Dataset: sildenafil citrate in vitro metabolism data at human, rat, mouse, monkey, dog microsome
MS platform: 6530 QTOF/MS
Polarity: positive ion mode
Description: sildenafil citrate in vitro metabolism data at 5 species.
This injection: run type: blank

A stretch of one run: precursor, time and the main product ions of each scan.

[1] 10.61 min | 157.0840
strong (>30%): 110.9378 100.9531 106.9375 102.9433 116.0523
medium (5-30%): 131.9620 115.0569 122.9749 106.9817 104.1074 133.0307

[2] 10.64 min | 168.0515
strong (>30%): 111.9550 100.9598 129.0153 101.0349
medium (5-30%): 160.9164 108.9632 101.0832 120.9453 104.9589

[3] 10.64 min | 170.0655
strong (>30%): 105.0333 100.9513 144.9224 109.9706 103.0533
medium (5-30%): 130.9522 103.1259 144.9545

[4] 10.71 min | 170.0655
strong (>30%): 100.9532 102.9479 146.0104 128.0566
medium (5-30%): 156.0764 160.9167 148.0005 100.0471

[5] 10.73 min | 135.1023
strong (>30%): 104.9533
medium (5-30%): 100.9564 106.5608 120.7394 119.3392 100.8043

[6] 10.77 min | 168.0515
strong (>30%): 102.9425 160.9160
medium (5-30%): 153.0639 128.9608 154.0648 158.0768 111.0465 110.9572 156.9586 161.8631 107.0180
weak (<5%): 151.9689

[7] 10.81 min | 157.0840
strong (>30%): 102.9381 103.9557 100.9540 102.9613 101.0128 117.9119
medium (5-30%): 103.0097 137.1689

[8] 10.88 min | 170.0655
strong (>30%): 100.9524 120.9469 156.0801 102.9559 130.0417 106.9646 127.9935
medium (5-30%): 125.9687 133.8992 104.8586 132.8647 138.9489 156.1187 129.0671

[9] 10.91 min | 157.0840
strong (>30%): 102.9489
medium (5-30%): 118.9206 118.9813

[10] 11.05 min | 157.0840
strong (>30%): 118.9221 120.9650
medium (5-30%): 101.0132 122.9559 137.8579 135.1687 139.1336

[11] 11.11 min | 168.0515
strong (>30%): 134.8909 122.9510
medium (5-30%): 158.1702 148.1619 119.8868 134.9488 138.0557

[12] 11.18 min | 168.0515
strong (>30%): 104.9722 109.9566 105.0343 100.9612
medium (5-30%): 120.9377 109.8630 105.9594 105.0906 132.8479

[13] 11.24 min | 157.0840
strong (>30%): 120.9520 113.9722 115.0584 101.9517
medium (5-30%): 117.0719 103.9523 138.1098 118.0980 110.0594 137.8604

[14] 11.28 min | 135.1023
strong (>30%): 104.9513
medium (5-30%): 103.0528 106.0749 121.0959 123.9032

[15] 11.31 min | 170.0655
strong (>30%): 102.9531
medium (5-30%): 142.9360 100.9536 160.9831 122.9530 101.8646 118.9784 128.8712 110.9660

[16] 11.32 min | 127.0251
strong (>30%): 102.0466
medium (5-30%): 115.8526 119.1439

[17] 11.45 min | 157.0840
strong (>30%): 122.9406 133.0269 116.9135 100.9587 101.0158 108.9614
medium (5-30%): 100.9832 136.8808

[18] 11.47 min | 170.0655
strong (>30%): 102.9536 136.8937 147.9294 142.9708
medium (5-30%): 143.8770 149.0413 153.0198

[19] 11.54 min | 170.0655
strong (>30%): 112.9595 124.9531 135.9153 100.9499
medium (5-30%): 104.9511 117.9984 118.9155 132.9118 113.8695 131.8383

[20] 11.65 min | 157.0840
strong (>30%): 102.9369 116.9457 100.9649 115.0524
medium (5-30%): 120.9365 129.8581 123.9587 100.9998 106.9664 131.0317

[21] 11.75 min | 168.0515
strong (>30%): 100.9545 104.9565 103.9634 129.9614
medium (5-30%): 103.0591 160.9130 110.9588 108.9617 108.9923 149.8731

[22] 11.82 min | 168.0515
strong (>30%): 100.9521
medium (5-30%): 130.9618 134.9093 116.0543 162.9839 130.0305

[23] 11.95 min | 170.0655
strong (>30%): 100.9552 105.0706 160.9209
medium (5-30%): 114.0928 102.9582 160.9549 120.0514

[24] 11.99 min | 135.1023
strong (>30%): 104.9552 120.0779 100.9558
medium (5-30%): 121.0940 120.1114

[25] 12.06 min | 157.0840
strong (>30%): 102.9613 132.9625 102.0098
medium (5-30%): 106.0314 100.9509 134.1255 117.1050 146.1319 119.0580

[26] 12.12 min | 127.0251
strong (>30%): 121.9638

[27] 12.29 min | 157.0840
strong (>30%): 100.9566 118.8858
medium (5-30%): 126.9544 132.9393 114.1503 122.1350 101.8573

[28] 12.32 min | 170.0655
strong (>30%): 134.9051 102.9834 109.9620 122.9380 112.9723
medium (5-30%): 134.9427 114.9368 137.0811

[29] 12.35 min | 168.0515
strong (>30%): 108.9612
medium (5-30%): 160.9134 136.9608 107.0855 108.0524 142.9320 100.9648 130.0681 134.0493

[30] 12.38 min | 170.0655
strong (>30%): 102.9567 104.9505
medium (5-30%): 165.7976 122.9049 101.9578 132.9341 103.0350 143.0222
